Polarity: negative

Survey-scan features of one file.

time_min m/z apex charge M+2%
0.10 305.776 6.3e1 - -
0.14 303.780 5.2e1 - -
0.15 300.784 4.7e1 - -
0.22 361.704 3.8e1 - -
0.27 298.788 4.2e1 - -
0.29 305.772 6.2e1 - -
0.29 303.775 4.6e1 - -
0.32 246.927 4.4e1 - -
0.36 303.779 4.4e1 - -
0.41 306.772 6.9e1 - -
0.41 300.780 4.7e1 - -
0.43 301.775 3.9e1 - -
0.51 303.775 5.2e1 - -
0.53 310.776 5.3e1 - -
0.56 362.712 4.2e1 - -
0.63 307.774 4.7e1 - -
0.65 302.774 7.5e1 - -
0.70 114.984 1.2e2 - -
0.70 262.923 8.3e1 - -
0.71 288.924 6.4e2 1 -
0.71 273.951 3.1e2 - -
0.71 418.877 2.3e2 - -
0.71 174.948 2.2e2 - -
0.71 304.904 2.1e2 - -
0.71 404.901 1.7e2 - -
0.71 214.938 1.4e2 - -
0.71 130.977 1.3e2 - -
0.71 146.954 8.8e1 - -
0.71 244.953 7.0e1 - -
0.71 102.985 5.1e1 - -
0.75 158.970 4.1e2 1 24
0.82 333.047 1.5e2 - -
0.85 259.013 1.7e2 - -
0.87 565.026 1.3e3 - -
0.87 602.982 4.0e2 - -
0.87 165.033 1.5e2 - -
0.90 362.704 1.8e2 - -
0.90 261.063 1.7e2 - -
0.90 535.019 1.4e2 - -
0.92 537.153 2.4e3 - -
0.92 195.043 7.0e2 - -
0.94 552.143 1.1e3 - -
0.94 404.091 6.4e2 - -
0.94 439.066 6.2e2 - -
0.94 242.069 5.3e2 - -
0.94 342.102 5.2e2 - -
0.94 377.074 3.5e2 - -
0.94 179.049 1.5e2 - -
0.94 482.981 5.9e1 - -
0.94 579.005 4.8e1 - -
0.95 602.991 2.7e2 - -
0.95 600.993 2.0e2 - -
0.95 596.992 1.4e2 - -
0.95 601.991 1.3e2 - -
0.95 604.998 1.2e2 - -
0.95 484.982 1.1e2 1 -
0.95 528.020 8.0e1 - -
0.95 480.988 7.0e1 - -
0.97 133.007 5.0e2 - -
0.97 114.998 2.5e2 - -
0.97 196.965 1.0e2 - -
0.99 100.963 2.1e2 - -
0.99 216.896 1.4e2 - -
0.99 216.970 8.2e1 - -
0.99 210.898 8.2e1 - -
0.99 218.898 6.3e1 - -
0.99 251.920 5.5e1 - -
1.02 246.930 4.7e1 - -
1.04 362.866 5.9e1 - -
1.04 161.885 5.8e1 - -
1.07 212.897 6.0e1 - -
1.07 397.771 4.2e1 - -
1.09 402.772 1.3e2 - -
1.09 403.770 1.1e2 - -
1.09 405.774 6.6e1 - -
1.11 400.769 1.1e2 - -
1.11 401.775 8.5e1 - -
1.11 490.813 4.6e1 - -
1.11 260.887 3.9e1 - -
1.12 400.775 1.1e2 - -
1.12 214.896 1.1e2 - -
1.12 404.770 1.0e2 - -
1.12 406.775 8.5e1 - -
1.12 408.771 6.4e1 - -
1.12 248.932 5.4e1 - -
1.12 322.945 4.4e1 - -
1.24 160.886 1.1e2 - -
1.24 305.775 5.1e1 - -
1.24 306.773 5.1e1 - -
1.24 308.770 3.9e1 - -
1.26 210.034 2.2e2 - -
1.26 106.977 1.1e2 - -
1.26 302.774 5.3e1 - -
1.26 306.776 5.2e1 - -
1.31 403.932 4.4e1 - -
1.33 464.784 5.8e1 - -
1.34 248.928 8.2e1 - -
1.38 308.775 5.0e1 - -
1.41 463.780 9.7e1 - -
1.41 456.773 7.8e1 - -
1.41 550.814 7.6e1 - -
1.41 678.877 7.3e1 - -
1.41 354.979 4.4e1 - -
1.43 306.065 3.0e2 - -
1.43 361.985 1.9e2 - -
1.43 461.775 1.4e2 - -
1.43 464.777 1.2e2 - -
1.43 272.079 1.1e2 - -
1.43 433.941 9.4e1 - -
1.43 402.931 8.2e1 - -
1.43 431.944 8.0e1 - -
1.43 430.942 6.8e1 - -
1.43 427.941 6.3e1 - -
1.43 254.071 5.5e1 - -
1.43 432.945 5.0e1 - -
1.43 414.790 4.9e1 - -
1.43 487.865 4.1e1 - -
1.43 796.933 3.9e1 - -
1.43 429.942 3.8e1 - -
1.45 669.062 1.7e2 - -
1.45 317.888 1.7e2 - -
1.45 460.777 1.6e2 - -
1.45 458.778 1.4e2 - -
1.45 671.052 1.0e2 - -
1.45 683.881 1.0e2 - -
1.45 404.933 1.0e2 - -
1.45 402.925 9.5e1 - -
1.45 358.973 9.3e1 - -
1.45 363.979 8.5e1 - -
1.45 248.932 8.3e1 - -
1.45 457.775 7.5e1 - -
1.45 466.780 7.5e1 - -
1.45 435.944 6.9e1 - -
1.45 678.886 6.7e1 - -
1.45 675.877 6.3e1 - -
1.45 677.871 6.0e1 - -
1.45 801.940 5.4e1 - -
1.45 494.863 4.9e1 - -
1.45 420.784 4.4e1 - -
1.45 416.784 4.1e1 - -
1.45 298.882 3.9e1 - -
1.46 318.888 3.7e2 - -
1.46 111.003 3.6e2 - -
1.46 191.011 3.5e2 - -
1.46 540.036 3.2e2 1 -
1.46 316.888 2.6e2 - -
1.46 162.886 2.0e2 - -
1.46 315.889 2.0e2 - -
1.46 312.890 1.9e2 - -
1.46 462.774 1.4e2 - -
1.46 314.887 1.4e2 - -
1.46 320.891 1.4e2 - -
1.46 625.958 1.4e2 - -
1.46 681.879 1.1e2 - -
1.46 459.776 1.0e2 - -
1.46 156.888 1.0e2 - -
1.46 406.935 9.6e1 - -
1.46 969.158 7.7e1 - -
1.46 548.817 7.6e1 - -
1.46 910.013 7.6e1 - -
1.46 250.933 7.3e1 - -
1.46 246.928 7.1e1 - -
1.46 563.825 6.5e1 - -
1.46 609.921 5.9e1 - -
1.46 611.916 5.6e1 - -
1.46 455.779 5.5e1 - -
1.46 803.924 5.5e1 - -
1.46 562.825 5.5e1 - -
1.46 560.826 4.8e1 - -
1.46 565.826 4.8e1 - -
1.46 685.878 4.7e1 - -
1.46 334.942 4.1e1 - -
1.46 690.699 3.9e1 - -
1.48 452.121 3.8e1 - -
1.53 436.026 9.1e1 - -
1.55 246.932 4.2e1 - -
1.58 271.917 7.9e1 - -
1.60 273.916 1.2e2 - -
1.60 270.915 7.1e1 - -
1.60 455.872 6.4e1 - -
1.60 414.908 6.2e1 - -
1.60 460.871 5.5e1 - -
1.60 457.868 5.2e1 - -
1.60 305.980 5.1e1 - -
1.60 267.919 4.9e1 - -
1.60 501.937 4.6e1 - -
1.60 527.822 4.3e1 - -
1.62 128.027 3.8e2 1 -
1.62 312.987 3.0e2 1 44
1.62 497.942 1.3e2 - -
1.62 499.941 1.0e2 - -
1.62 458.874 8.5e1 - -
1.62 267.915 7.6e1 - -
1.62 310.985 5.2e1 - -
1.62 452.872 4.8e1 - -
1.62 269.916 4.7e1 - -
1.63 684.892 4.2e1 - -
1.72 305.771 4.7e1 - -
1.72 300.780 4.5e1 - -
1.73 304.775 8.9e1 - -
